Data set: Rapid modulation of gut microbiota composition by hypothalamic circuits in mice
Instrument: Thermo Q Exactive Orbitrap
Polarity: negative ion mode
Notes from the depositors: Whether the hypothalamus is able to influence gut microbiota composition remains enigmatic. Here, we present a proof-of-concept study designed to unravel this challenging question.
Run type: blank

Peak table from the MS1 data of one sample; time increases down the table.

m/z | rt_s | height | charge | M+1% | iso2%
375.2757 | 496 | 5.2e4 | - | - | -
146.9246 | 496 | 4.8e4 | - | - | -
120.9026 | 496 | 4.1e4 | - | - | -
159.0786 | 496 | 3.5e4 | - | - | -
138.9081 | 496 | 2.9e4 | - | - | -
119.0362 | 496 | 2.4e4 | - | - | -
136.9925 | 499 | 3.4e4 | - | - | -
182.9826 | 502 | 2.0e5 | - | - | -
310.0004 | 502 | 1.8e5 | - | - | -
262.9372 | 502 | 5.8e4 | - | - | -
174.8660 | 502 | 5.3e4 | - | - | -
129.9375 | 502 | 3.9e4 | - | - | -
172.0989 | 502 | 3.4e4 | - | - | -
124.9563 | 502 | 3.4e4 | - | - | -
152.9875 | 506 | 1.3e5 | - | - | -
168.9822 | 506 | 1.2e5 | - | - | -
134.0506 | 506 | 2.9e4 | - | - | -
666.1632 | 506 | 2.8e4 | - | - | -
146.9398 | 509 | 2.2e5 | - | - | -
179.9037 | 509 | 1.5e5 | - | - | -
231.9440 | 509 | 5.9e4 | - | - | -
170.9454 | 509 | 5.3e4 | - | - | -
258.9155 | 509 | 4.6e4 | - | - | -
126.8823 | 512 | 1.5e5 | - | - | -
128.8793 | 512 | 1.1e5 | - | - | -
248.8870 | 512 | 3.6e4 | - | - | -
122.0010 | 512 | 3.2e4 | - | - | -
157.9323 | 512 | 2.5e4 | - | - | -
142.9829 | 515 | 1.4e5 | - | - | -
159.9731 | 515 | 1.1e5 | - | - | -
262.8536 | 515 | 1.0e5 | - | - | -
180.9739 | 515 | 6.6e4 | - | - | -
219.9636 | 515 | 5.5e4 | - | - | -
154.9484 | 515 | 5.5e4 | - | - | -
92.0106 | 515 | 5.4e4 | - | - | -
165.0204 | 515 | 5.2e4 | - | - | -
286.9509 | 515 | 5.0e4 | - | - | -
310.9021 | 515 | 4.9e4 | - | - | -
276.9221 | 515 | 4.6e4 | - | - | -
296.9404 | 515 | 4.2e4 | - | - | -
150.9717 | 515 | 3.9e4 | - | - | -
172.8688 | 518 | 2.2e5 | - | - | -
128.9609 | 518 | 2.2e5 | - | - | -
104.9550 | 518 | 1.4e5 | - | - | -
122.9770 | 518 | 4.7e4 | - | - | -
170.0549 | 518 | 3.6e4 | - | - | -
162.8321 | 522 | 1.6e5 | - | - | -
160.8346 | 522 | 1.5e5 | - | - | -
235.8645 | 522 | 7.3e4 | - | - | -
194.1042 | 522 | 5.5e4 | - | - | -
171.0673 | 522 | 3.1e4 | - | - | -
125.8740 | 525 | 1.0e5 | - | - | -
453.3050 | 525 | 6.4e4 | - | - | -
367.1123 | 525 | 5.8e4 | - | - | -
160.9165 | 525 | 4.4e4 | - | - | -
155.0474 | 525 | 3.6e4 | - | - | -
193.8162 | 528 | 2.2e5 | - | - | -
222.9031 | 528 | 2.0e5 | - | - | -
264.9769 | 528 | 1.9e5 | - | - | -
268.8007 | 528 | 1.9e5 | - | - | -
266.9739 | 528 | 1.8e5 | - | - | -
96.9705 | 528 | 1.8e5 | - | - | -
208.8458 | 528 | 1.7e5 | - | - | -
154.8820 | 528 | 1.6e5 | - | - | -
150.9990 | 528 | 1.4e5 | - | - | -
207.8374 | 528 | 1.4e5 | - | - | -
168.8586 | 528 | 1.4e5 | - | - | -
226.8168 | 528 | 1.3e5 | - | - | -
88.9886 | 528 | 1.3e5 | - | - | -
270.7977 | 528 | 1.3e5 | - | - | -
200.9555 | 528 | 1.3e5 | - | - | -
212.8400 | 528 | 1.2e5 | - | - | -
284.7747 | 528 | 1.2e5 | - | - | -
131.9581 | 528 | 1.1e5 | - | - | -
312.9081 | 528 | 1.0e5 | - | - | -
219.9089 | 528 | 1.0e5 | - | - | -
166.8616 | 528 | 9.8e4 | - | - | -
168.0676 | 528 | 9.8e4 | - | - | -
266.8035 | 528 | 9.6e4 | - | - | -
224.8197 | 528 | 9.2e4 | - | - | -
205.8404 | 528 | 8.6e4 | - | - | -
228.8137 | 528 | 8.6e4 | - | - | -
217.0302 | 528 | 8.4e4 | - | - | -
195.0518 | 528 | 7.4e4 | - | - | -
173.0100 | 528 | 7.2e4 | - | - | -
239.9136 | 528 | 7.1e4 | - | - | -
235.9190 | 528 | 6.9e4 | - | - | -
265.1475 | 528 | 6.7e4 | - | - | -
179.9110 | 528 | 6.5e4 | - | - | -
219.9691 | 528 | 4.8e4 | - | - | -
192.0675 | 528 | 4.2e4 | - | - | -
154.9998 | 528 | 3.7e4 | - | - | -
450.2861 | 528 | 3.5e4 | - | - | -
85.0047 | 528 | 3.3e4 | - | - | -
288.9751 | 531 | 2.1e5 | - | - | -
146.0470 | 531 | 2.0e5 | - | - | -
177.9139 | 531 | 1.8e5 | - | - | -
190.0188 | 531 | 1.5e5 | - | - | -
330.9191 | 531 | 1.2e5 | - | - | -
252.9416 | 531 | 1.0e5 | - | - | -
132.0314 | 531 | 9.6e4 | - | - | -
153.8698 | 531 | 8.6e4 | - | - | -
112.0417 | 531 | 8.0e4 | - | - | -
187.0984 | 531 | 7.1e4 | - | - | -
282.7777 | 531 | 6.9e4 | - | - | -
91.9908 | 531 | 6.6e4 | - | - | -
112.8973 | 531 | 6.4e4 | - | - | -
306.0765 | 531 | 5.2e4 | - | - | -
68.9940 | 531 | 4.7e4 | - | - | -
132.9476 | 534 | 1.7e5 | - | - | -
256.8220 | 534 | 1.5e5 | - | - | -
193.9086 | 534 | 6.3e4 | - | - | -
346.0563 | 534 | 4.0e4 | - | - | -
174.0419 | 534 | 3.1e4 | - | - | -
253.8267 | 538 | 1.5e5 | - | - | -
221.8428 | 538 | 1.1e5 | - | - | -
261.8130 | 538 | 8.4e4 | - | - | -
162.7846 | 538 | 6.8e4 | - | - | -
160.8549 | 538 | 6.7e4 | - | - | -
160.7884 | 538 | 5.7e4 | - | - | -
313.0983 | 538 | 4.6e4 | - | - | -
134.0507 | 541 | 9.2e4 | - | - | -
99.9630 | 541 | 5.7e4 | - | - | -
73.0297 | 541 | 4.5e4 | - | - | -
136.8945 | 541 | 3.3e4 | - | - | -
143.0362 | 541 | 3.1e4 | - | - | -
97.9660 | 544 | 1.6e5 | - | - | -
90.9940 | 544 | 1.2e5 | - | - | -
130.9974 | 544 | 1.2e5 | - | - | -
391.9083 | 547 | 2.2e5 | - | - | -
314.9301 | 547 | 1.9e5 | - | - | -
315.9276 | 547 | 1.5e5 | - | - | -
268.9012 | 547 | 1.2e5 | - | - | -
295.9204 | 547 | 9.9e4 | - | - | -
289.9084 | 547 | 9.3e4 | - | - | -
155.8754 | 547 | 6.4e4 | - | - | -
137.0256 | 547 | 5.1e4 | - | - | -
290.9058 | 547 | 4.7e4 | - | - | -
140.0366 | 547 | 3.6e4 | - | - | -
299.9877 | 550 | 2.2e5 | - | - | -
192.0337 | 550 | 1.1e5 | - | - | -
273.0200 | 550 | 9.8e4 | - | - | -
228.9827 | 550 | 9.4e4 | - | - | -
229.0062 | 550 | 9.4e4 | - | - | -
126.9062 | 550 | 4.9e4 | - | - | -
298.8306 | 550 | 3.9e4 | - | - | -
254.0149 | 550 | 3.8e4 | - | - | -
124.9562 | 550 | 2.8e4 | - | - | -
126.8823 | 554 | 1.3e5 | - | - | -
153.0553 | 554 | 7.5e4 | - | - | -
152.8849 | 557 | 2.1e5 | - | - | -
177.9066 | 557 | 1.7e5 | - | - | -
174.0998 | 557 | 1.5e5 | - | - | -
179.0571 | 557 | 8.2e4 | - | - | -
268.8008 | 557 | 7.0e4 | - | - | -
266.8039 | 557 | 5.2e4 | - | - | -
453.2858 | 557 | 5.2e4 | - | - | -
149.9925 | 557 | 4.9e4 | - | - | -
131.9581 | 557 | 4.6e4 | - | - | -
188.9338 | 557 | 4.5e4 | - | - | -
150.9926 | 557 | 4.2e4 | - | - | -
232.0465 | 557 | 3.5e4 | - | - | -
327.2331 | 557 | 3.3e4 | - | - | -
191.9948 | 557 | 3.0e4 | - | - | -
172.8688 | 560 | 1.9e5 | - | - | -
90.9800 | 560 | 1.4e5 | - | - | -
187.8530 | 560 | 1.3e5 | - | - | -
179.9037 | 560 | 1.2e5 | - | - | -
266.8929 | 560 | 9.7e4 | - | - | -
125.8740 | 560 | 9.6e4 | - | - | -
259.8159 | 560 | 9.2e4 | - | - | -
157.8845 | 560 | 7.6e4 | - | - | -
137.9192 | 560 | 6.4e4 | - | - | -
207.9192 | 560 | 5.7e4 | - | - | -
145.8633 | 560 | 5.7e4 | - | - | -
235.8646 | 560 | 5.7e4 | - | - | -
170.9453 | 560 | 5.3e4 | - | - | -
84.9912 | 560 | 5.2e4 | - | - | -
119.0362 | 560 | 4.6e4 | - | - | -
170.8849 | 560 | 3.9e4 | - | - | -
159.0788 | 560 | 3.4e4 | - | - | -
150.8878 | 563 | 1.7e5 | - | - | -
160.8369 | 563 | 1.5e5 | - | - | -
187.8707 | 563 | 1.3e5 | - | - | -
186.8649 | 563 | 1.2e5 | - | - | -
315.8334 | 563 | 1.1e5 | - | - | -
317.8308 | 563 | 7.0e4 | - | - | -
248.8872 | 563 | 6.7e4 | - | - | -
124.8923 | 563 | 6.3e4 | - | - | -
265.8506 | 563 | 6.0e4 | - | - | -
219.8460 | 563 | 5.6e4 | - | - | -
154.9294 | 563 | 4.8e4 | - | - | -
191.0106 | 563 | 3.9e4 | - | - | -
172.9423 | 563 | 3.5e4 | - | - | -
160.9166 | 563 | 2.8e4 | - | - | -
146.9398 | 566 | 2.3e5 | - | - | -
159.8462 | 566 | 2.2e5 | - | - | -
240.9111 | 566 | 1.6e5 | - | - | -
208.9392 | 566 | 1.5e5 | - | - | -
163.8739 | 566 | 1.3e5 | - | - | -
218.8767 | 566 | 1.1e5 | - | - | -
245.8948 | 566 | 1.0e5 | - | - | -
215.8810 | 566 | 9.9e4 | - | - | -
204.9250 | 566 | 9.5e4 | - | - | -
210.9398 | 566 | 9.3e4 | - | - | -
170.8342 | 566 | 8.7e4 | - | - | -
213.8839 | 566 | 7.4e4 | - | - | -
139.8739 | 566 | 6.3e4 | - | - | -
237.8615 | 566 | 6.0e4 | - | - | -
183.8495 | 566 | 5.8e4 | - | - | -
82.9466 | 566 | 5.3e4 | - | - | -
375.2757 | 566 | 4.7e4 | - | - | -
193.8800 | 566 | 4.0e4 | - | - | -
228.0645 | 566 | 3.7e4 | - | - | -
199.8877 | 566 | 3.5e4 | - | - | -
212.8853 | 570 | 2.2e5 | - | - | -
104.9551 | 570 | 2.1e5 | - | - | -
168.8880 | 570 | 2.0e5 | - | - | -
122.8956 | 570 | 1.7e5 | - | - | -
187.8736 | 570 | 1.3e5 | - | - | -
197.8905 | 570 | 1.1e5 | - | - | -
182.8976 | 570 | 8.3e4 | - | - | -
191.8631 | 570 | 8.3e4 | - | - | -
91.0225 | 570 | 7.0e4 | - | - | -
91.0200 | 570 | 6.1e4 | - | - | -
268.8899 | 570 | 5.0e4 | - | - | -
145.9510 | 570 | 4.4e4 | - | - | -
138.9082 | 570 | 4.2e4 | - | - | -
141.0319 | 570 | 3.9e4 | - | - | -
206.9223 | 570 | 3.8e4 | - | - | -
165.9071 | 570 | 3.7e4 | - | - | -
172.8312 | 570 | 3.7e4 | - | - | -
188.8587 | 570 | 3.7e4 | - | - | -
61.9861 | 573 | 9.5e4 | - | - | -
146.0294 | 573 | 5.9e4 | - | - | -
120.9292 | 573 | 5.1e4 | - | - | -
262.8535 | 576 | 2.2e5 | - | - | -
173.9584 | 576 | 1.8e5 | 1 | 22 | -
159.9731 | 576 | 1.5e5 | - | - | -
61.9906 | 576 | 1.1e5 | - | - | -
189.9324 | 576 | 8.2e4 | - | - | -
442.8669 | 576 | 3.7e4 | - | - | -
61.9751 | 576 | 3.2e4 | - | - | -
278.9300 | 579 | 2.2e5 | - | - | -
257.9867 | 579 | 2.0e5 | - | - | -
276.9220 | 579 | 1.0e5 | - | - | -
96.9611 | 579 | 8.9e4 | - | - | -
264.8506 | 579 | 7.8e4 | - | - | -
356.9080 | 579 | 4.2e4 | - | - | -
382.9005 | 579 | 3.7e4 | - | - | -
61.9864 | 582 | 1.2e5 | - | - | -
194.0830 | 582 | 4.5e4 | - | - | -
62.0013 | 582 | 3.2e4 | - | - | -
129.0326 | 582 | 2.9e4 | - | - | -
76.9690 | 582 | 2.8e4 | - | - | -
122.8956 | 586 | 1.4e5 | - | - | -
335.8911 | 586 | 1.1e5 | - | - | -
300.9121 | 586 | 7.1e4 | - | - | -
450.2857 | 586 | 5.3e4 | - | - | -
201.1252 | 586 | 3.5e4 | - | - | -
155.0475 | 586 | 3.2e4 | - | - | -
243.8994 | 589 | 1.4e5 | - | - | -
174.9558 | 589 | 1.2e5 | - | - | -
272.8825 | 589 | 1.2e5 | - | - | -
240.9457 | 589 | 1.1e5 | - | - | -
189.8652 | 589 | 1.0e5 | - | - | -
370.8692 | 589 | 9.7e4 | - | - | -
234.9219 | 589 | 6.2e4 | - | - | -
312.8988 | 589 | 5.5e4 | - | - | -
118.0241 | 589 | 5.3e4 | - | - | -
136.0165 | 589 | 4.0e4 | - | - | -
154.9486 | 592 | 1.9e5 | - | - | -
242.0521 | 592 | 1.7e5 | - | - | -
237.9580 | 592 | 1.2e5 | - | - | -
217.0302 | 592 | 8.9e4 | - | - | -
179.0574 | 592 | 8.5e4 | - | - | -
122.9769 | 592 | 6.2e4 | - | - | -
101.0256 | 592 | 4.3e4 | - | - | -
185.0576 | 592 | 3.8e4 | - | - | -
134.0505 | 592 | 3.3e4 | - | - | -
266.0223 | 592 | 3.2e4 | - | - | -
289.0676 | 592 | 3.0e4 | - | - | -
275.0712 | 595 | 1.6e5 | - | - | -
264.0259 | 595 | 1.0e5 | - | - | -
292.8911 | 595 | 7.3e4 | - | - | -
245.9474 | 595 | 7.1e4 | - | - | -
453.2867 | 595 | 5.4e4 | - | - | -
403.3070 | 595 | 4.7e4 | - | - | -
171.0673 | 595 | 4.3e4 | - | - | -
137.0288 | 595 | 3.9e4 | - | - | -
143.9531 | 595 | 3.3e4 | - | - | -
188.9465 | 595 | 3.2e4 | - | - | -
156.0677 | 595 | 3.1e4 | - | - | -
139.0161 | 595 | 2.9e4 | - | - | -
61.9754 | 595 | 2.6e4 | - | - | -
192.0676 | 598 | 4.3e4 | - | - | -
173.0828 | 598 | 3.9e4 | - | - | -
143.0725 | 598 | 3.5e4 | - | - | -
165.0204 | 598 | 3.2e4 | - | - | -
158.9402 | 598 | 2.2e4 | - | - | -
125.0006 | 602 | 8.7e4 | - | - | -
295.9204 | 602 | 6.5e4 | - | - | -
172.0989 | 602 | 4.9e4 | - | - | -
82.9467 | 602 | 4.1e4 | - | - | -
193.0363 | 602 | 3.8e4 | - | - | -
182.9225 | 602 | 3.8e4 | - | - | -
126.9063 | 602 | 3.7e4 | - | - | -
296.9407 | 605 | 2.1e5 | - | - | -
219.9634 | 605 | 2.0e5 | - | - | -
339.8387 | 605 | 1.3e5 | - | - | -
200.9536 | 605 | 1.2e5 | - | - | -
61.9901 | 605 | 8.8e4 | - | - | -
91.0183 | 605 | 7.0e4 | - | - | -
194.9250 | 605 | 6.0e4 | - | - | -
316.9095 | 605 | 5.7e4 | - | - | -
115.0413 | 605 | 3.9e4 | - | - | -
178.9782 | 605 | 3.9e4 | - | - | -
136.0358 | 605 | 3.7e4 | - | - | -
182.9756 | 605 | 3.0e4 | - | - | -
231.9439 | 608 | 8.5e4 | - | - | -
408.8812 | 608 | 7.4e4 | - | - | -
84.9437 | 608 | 4.5e4 | - | - | -
150.9719 | 608 | 3.4e4 | - | - | -
219.0149 | 608 | 3.2e4 | - | - | -
265.9999 | 611 | 2.3e5 | - | - | -
186.9347 | 611 | 1.8e5 | - | - | -
188.9428 | 611 | 1.1e5 | - | - | -
157.9323 | 611 | 1.0e5 | - | - | -
249.9219 | 611 | 7.7e4 | - | - | -
362.8758 | 611 | 7.5e4 | - | - | -
175.9428 | 611 | 7.3e4 | - | - | -
185.9483 | 611 | 7.3e4 | - | - | -
246.9272 | 611 | 6.5e4 | - | - | -
300.9012 | 611 | 6.3e4 | - | - | -
142.9451 | 611 | 5.4e4 | - | - | -
313.8861 | 611 | 5.4e4 | - | - | -
204.9328 | 611 | 5.2e4 | - | - | -
302.8983 | 611 | 5.1e4 | - | - | -
129.9376 | 611 | 5.1e4 | - | - | -
388.8761 | 611 | 3.8e4 | - | - | -
368.8998 | 611 | 3.3e4 | - | - | -
271.2275 | 611 | 2.9e4 | - | - | -
164.9580 | 611 | 2.9e4 | - | - | -
286.9508 | 615 | 2.2e5 | - | - | -
90.9802 | 615 | 1.9e5 | - | - | -
303.2329 | 615 | 1.2e5 | - | - | -
279.2329 | 615 | 9.2e4 | - | - | -
233.9245 | 615 | 8.9e4 | - | - | -
141.9869 | 615 | 6.1e4 | - | - | -
256.0861 | 615 | 5.4e4 | - | - | -
297.9406 | 615 | 2.5e4 | - | - | -
100.9470 | 621 | 1.3e5 | - | - | -
164.9487 | 621 | 5.6e4 | - | - | -
82.9547 | 621 | 4.8e4 | - | - | -
314.9304 | 624 | 1.6e5 | - | - | -
391.9083 | 624 | 1.4e5 | - | - | -
173.0576 | 624 | 3.5e4 | - | - | -
238.9499 | 624 | 3.3e4 | - | - | -
155.9926 | 624 | 2.7e4 | - | - | -
196.9477 | 631 | 1.5e5 | - | - | -
145.9510 | 631 | 1.2e5 | - | - | -
280.9082 | 631 | 6.3e4 | - | - | -
450.2861 | 631 | 4.4e4 | - | - | -
254.9057 | 631 | 4.3e4 | - | - | -
124.0416 | 631 | 3.8e4 | - | - | -
146.9735 | 631 | 3.6e4 | - | - | -
295.2282 | 631 | 3.5e4 | - | - | -
141.0319 | 631 | 3.3e4 | - | - | -
118.9321 | 634 | 1.1e5 | - | - | -
162.9411 | 634 | 1.0e5 | - | - | -
302.9250 | 634 | 5.7e4 | - | - | -
304.2365 | 634 | 2.6e4 | - | - | -
144.9246 | 637 | 1.5e5 | - | - | -
262.9894 | 637 | 1.1e5 | - | - | -
229.0052 | 637 | 5.2e4 | - | - | -
114.0209 | 637 | 4.3e4 | - | - | -
327.2334 | 637 | 3.5e4 | - | - | -
116.9299 | 640 | 2.1e5 | - | - | -
91.0204 | 640 | 7.7e4 | - | - | -
138.0322 | 640 | 3.3e4 | - | - | -
100.9345 | 644 | 7.1e4 | - | - | -
194.9067 | 644 | 6.6e4 | - | - | -
376.9211 | 644 | 6.4e4 | - | - | -
308.9329 | 644 | 6.0e4 | - | - | -
117.9300 | 644 | 5.9e4 | - | - | -
367.9072 | 644 | 4.2e4 | - | - | -
124.9563 | 644 | 3.5e4 | - | - | -
231.9439 | 644 | 3.3e4 | - | - | -
144.0466 | 644 | 3.1e4 | - | - | -
146.9841 | 644 | 3.0e4 | - | - | -
213.9379 | 644 | 2.4e4 | - | - | -
364.9286 | 647 | 3.8e4 | - | - | -
260.9161 | 647 | 3.7e4 | - | - | -
172.9423 | 647 | 3.6e4 | - | - | -
325.2389 | 647 | 2.8e4 | - | - | -
299.9192 | 650 | 1.4e5 | - | - | -
335.8913 | 650 | 1.3e5 | - | - | -
90.9878 | 650 | 5.0e4 | - | - | -
91.0355 | 650 | 3.5e4 | - | - | -
285.9084 | 650 | 3.0e4 | - | - | -
